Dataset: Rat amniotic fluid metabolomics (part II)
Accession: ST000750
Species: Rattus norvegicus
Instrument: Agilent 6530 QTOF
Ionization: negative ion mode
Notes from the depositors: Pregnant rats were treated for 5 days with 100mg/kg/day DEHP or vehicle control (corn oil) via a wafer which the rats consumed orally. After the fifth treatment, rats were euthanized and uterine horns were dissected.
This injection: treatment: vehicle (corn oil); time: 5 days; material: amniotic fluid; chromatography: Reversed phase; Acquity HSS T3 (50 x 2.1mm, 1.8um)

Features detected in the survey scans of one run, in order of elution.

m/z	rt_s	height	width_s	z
471.157	1337	9.1e2	23	-
634.333	1337	2.5e3	4	-
450.267	1337	2.3e3	4	1
295.229	1337	1.9e3	4	-
552.202	1337	1.2e3	4	-
696.301	1337	9.9e2	3	-
734.261	1337	9.7e2	5	-
363.244	1337	9.1e2	6	-
997.620	1338	1.1e3	3	1
546.280	1338	9.1e2	3	-
313.272	1338	2.8e3	7	1
251.202	1338	2.0e3	3	-
582.314	1338	1.9e3	4	-
492.111	1338	1.4e3	9	-
203.885	1338	1.3e3	7	-
659.337	1338	1.1e3	7	-
145.926	1339	4.3e3	75	-
345.243	1339	2.7e3	3	-
488.246	1339	2.0e3	4	1
516.154	1339	1.8e3	9	-
153.869	1339	1.2e3	11	-
342.263	1339	9.9e2	3	-
160.842	1339	1.9e3	10	-
201.889	1339	1.6e3	6	-
419.247	1339	1.0e3	3	-
304.914	1340	2.1e3	10	-
118.927	1340	1.9e3	33	-
162.840	1340	1.7e3	10	-
205.841	1340	1.6e3	6	-
166.923	1340	1.5e3	5	-
260.908	1340	9.3e2	4	-
184.909	1340	9.1e2	14	-
604.319	1340	2.3e3	3	1
682.333	1340	1.4e3	4	-
321.242	1340	1.2e3	3	-
372.899	1340	1.2e3	9	-
440.889	1340	1.1e3	6	-
640.362	1340	1.0e3	3	-
279.867	1340	9.1e2	8	-
594.281	1341	1.9e3	3	-
207.837	1341	1.6e3	6	-
232.916	1341	1.2e3	5	-
518.153	1341	1.5e3	9	-
506.130	1341	1.2e3	6	-
658.333	1342	3.2e3	3	-
502.150	1342	1.9e3	10	-
616.359	1342	1.9e3	3	-
172.868	1342	1.0e3	27	-
455.251	1342	9.2e2	10	-
386.282	1342	1.5e3	3	-
583.325	1342	1.0e3	4	-
726.309	1342	1.0e3	5	-
788.289	1342	9.2e2	4	-
764.293	1343	3.7e3	4	1
506.326	1343	2.7e3	3	-
503.298	1343	2.4e3	4	-
483.240	1343	2.2e3	3	-
720.295	1343	2.0e3	4	1
686.276	1343	1.8e3	5	1
714.277	1343	1.5e3	4	1
754.262	1343	1.3e3	4	1
822.246	1343	1.1e3	4	1
171.138	1343	1.1e3	5	-
421.202	1343	4.2e3	3	-
832.280	1343	2.1e3	4	1
578.216	1343	1.8e3	4	1
770.307	1343	1.7e3	5	1
170.870	1343	1.3e3	6	-
275.201	1344	4.6e3	3	1
546.282	1344	3.9e3	4	-
385.204	1344	2.5e3	2	-
614.274	1344	1.4e3	2	1
215.033	1344	1.2e3	6	-
500.182	1344	1.1e3	6	-
706.261	1344	9.3e2	5	-
148.927	1344	9.2e2	3	-
504.144	1344	1.8e3	10	-
512.197	1344	1.3e3	13	-
429.267	1344	1.1e3	4	-
488.162	1344	9.3e2	5	-
182.899	1345	1.0e3	20	-
792.573	1345	1.9e3	3	1
488.157	1345	1.3e3	15	-
307.205	1346	2.3e3	5	-
251.200	1346	1.8e3	3	-
469.173	1346	1.2e3	4	-
407.204	1346	1.2e3	3	-
630.335	1346	1.1e3	4	-
363.175	1346	3.2e3	4	-
329.184	1346	2.7e3	4	-
347.122	1346	2.4e3	3	-
552.309	1346	2.3e3	3	-
307.203	1346	2.1e3	4	-
561.122	1346	1.9e3	5	-
279.164	1346	1.5e3	29	-
354.150	1346	1.4e3	4	-
748.546	1346	1.2e3	2	-
277.184	1346	1.1e3	3	-
511.103	1346	1.0e3	3	-
349.121	1346	9.4e2	4	-
539.359	1347	4.3e3	3	-
285.161	1347	4.2e3	3	-
477.393	1347	3.9e3	2	-
365.105	1347	3.8e3	3	-
367.102	1347	3.1e3	3	-
538.333	1347	2.7e3	3	-
582.357	1347	2.6e3	3	-
607.346	1347	2.5e3	4	-
493.134	1347	2.5e3	4	-
337.205	1347	2.0e3	4	-
355.075	1347	2.0e3	4	-
583.373	1347	1.9e3	2	-
348.102	1347	1.8e3	4	-
675.336	1347	1.7e3	3	-
547.310	1347	1.6e3	3	-
357.071	1347	1.5e3	3	-
414.137	1347	1.5e3	4	-
555.105	1347	1.4e3	4	-
885.547	1347	1.3e3	20	-
381.137	1347	1.3e3	3	-
287.157	1347	1.2e3	3	-
455.407	1347	1.1e3	3	-
549.306	1347	1.0e3	3	-
323.186	1347	1.0e3	4	-
342.152	1347	9.9e2	4	-
743.322	1347	9.4e2	2	-
524.336	1347	2.3e3	4	1
198.931	1347	1.9e3	18	-
255.232	1347	1.8e3	15	-
427.253	1347	1.5e3	7	-
451.307	1347	1.5e3	3	-
443.117	1347	1.4e3	4	-
487.120	1347	1.3e3	5	-
605.481	1347	9.3e2	2	-
623.091	1347	9.0e2	5	-
423.275	1348	4.2e3	3	1
606.333	1348	2.4e3	3	-
684.346	1348	1.6e3	3	1
415.121	1348	1.1e3	5	-
391.467	1348	1.0e3	9	-
313.169	1349	1.3e3	10	-
102.942	1349	3.3e3	6	-
431.177	1349	1.6e3	4	-
494.118	1350	1.0e3	3	-
655.421	1350	1.0e3	2	-
149.918	1350	9.1e2	12	-
516.322	1350	2.4e3	3	-
377.137	1350	9.6e2	4	-
325.218	1351	2.4e3	2	-
438.301	1351	2.3e3	3	-
516.154	1351	1.8e3	13	-
232.915	1351	1.3e3	13	-
345.204	1351	1.0e3	5	-
371.243	1351	1.5e3	6	-
582.336	1351	1.1e3	4	-
956.975	1351	9.7e2	124	-
104.952	1351	9.3e2	9	-
347.259	1352	2.8e3	3	-
504.308	1352	1.6e3	3	1
508.121	1352	1.0e3	6	-
664.413	1352	1.0e3	4	-
194.923	1352	9.6e2	11	-
205.839	1352	1.1e3	7	-
284.877	1352	1.0e3	13	-
162.932	1352	9.5e2	9	-
378.918	1353	1.9e3	12	-
887.563	1353	9.6e2	34	-
558.333	1354	4.4e3	3	1
297.243	1354	3.9e3	4	1
497.252	1354	2.8e3	5	-
636.348	1354	2.5e3	3	-
353.143	1354	1.7e3	4	-
382.145	1354	1.6e3	4	-
372.117	1354	1.3e3	6	-
488.158	1354	1.1e3	6	-
583.191	1354	1.0e3	6	-
640.292	1354	9.8e2	3	-
321.205	1354	3.2e3	4	1
383.174	1354	2.5e3	5	-
451.164	1354	1.9e3	4	1
585.491	1354	1.8e3	4	1
519.151	1354	1.6e3	5	1
401.152	1354	1.5e3	3	-
487.220	1354	1.5e3	5	-
583.197	1354	1.2e3	3	-
354.154	1354	9.7e2	4	-
726.456	1355	2.9e3	4	1
599.507	1355	1.9e3	5	1
694.428	1355	1.4e3	5	1
537.370	1355	1.3e3	2	-
353.207	1355	9.6e2	16	-
503.374	1355	9.1e2	3	-
379.155	1355	1.6e3	13	-
135.899	1355	1.2e3	10	-
394.295	1355	1.0e3	10	-
498.249	1355	9.8e2	4	-
490.157	1355	9.2e2	10	-
542.338	1356	1.7e3	3	-
464.309	1356	9.3e2	6	-
405.300	1356	9.1e2	16	-
